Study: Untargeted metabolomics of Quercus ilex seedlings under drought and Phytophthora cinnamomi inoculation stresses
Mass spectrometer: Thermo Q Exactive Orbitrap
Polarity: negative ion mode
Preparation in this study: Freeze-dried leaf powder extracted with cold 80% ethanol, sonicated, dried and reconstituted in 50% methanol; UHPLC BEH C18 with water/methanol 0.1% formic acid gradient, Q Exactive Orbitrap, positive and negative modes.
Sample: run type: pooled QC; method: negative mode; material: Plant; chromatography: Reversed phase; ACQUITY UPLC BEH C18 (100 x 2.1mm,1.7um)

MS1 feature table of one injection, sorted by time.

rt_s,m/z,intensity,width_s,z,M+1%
512,287.2226,3.2e6,3,1,17
512,117.9286,2.7e6,9,-,-
512,645.2736,7.7e5,3,1,37
512,89.0243,1.4e6,7,-,-
512,78.9589,2.3e6,4,-,-
512,389.2906,1.3e6,6,-,-
512,579.3024,9.4e5,5,1,31
513,144.9233,2.7e6,3,-,-
514,115.9205,4.7e6,2,-,-
514,117.9286,2.8e6,4,-,-
514,619.3309,1.4e6,3,1,37
515,551.3433,5.3e6,3,1,31
515,857.4538,9.3e5,3,1,56
515,839.1825,8.5e5,3,1,47
516,91.0036,4.1e6,52,1,3
516,112.9815,2.8e6,4,-,-
516,559.2755,1.6e6,3,1,28
516,937.1807,2.2e6,3,1,52
516,891.1752,1.6e6,3,1,45
516,955.1393,9.0e5,3,1,64
517,357.2643,2.5e6,4,1,23
518,407.1683,3.8e6,3,1,20
518,497.1382,1.6e6,3,-,-
518,89.0243,1.3e6,6,-,-
518,236.1052,5.0e6,3,1,14
518,220.1463,1.9e6,3,1,7
518,413.1344,1.5e6,3,1,19
518,255.1059,1.2e6,3,1,14
518,423.1335,8.3e5,3,1,18
518,587.3587,7.9e5,2,1,34
518,429.1503,4.6e6,3,1,19
518,221.1544,4.6e6,3,1,15
518,391.1524,2.7e6,3,1,22
519,110.9757,4.8e6,16,-,-
519,78.9589,2.1e6,3,-,-
519,447.2598,1.2e6,6,1,26
519,543.2807,1.3e6,3,1,32
519,117.9286,2.6e6,3,-,-
520,601.3225,2.6e6,3,1,32
520,763.3882,1.1e6,3,1,51
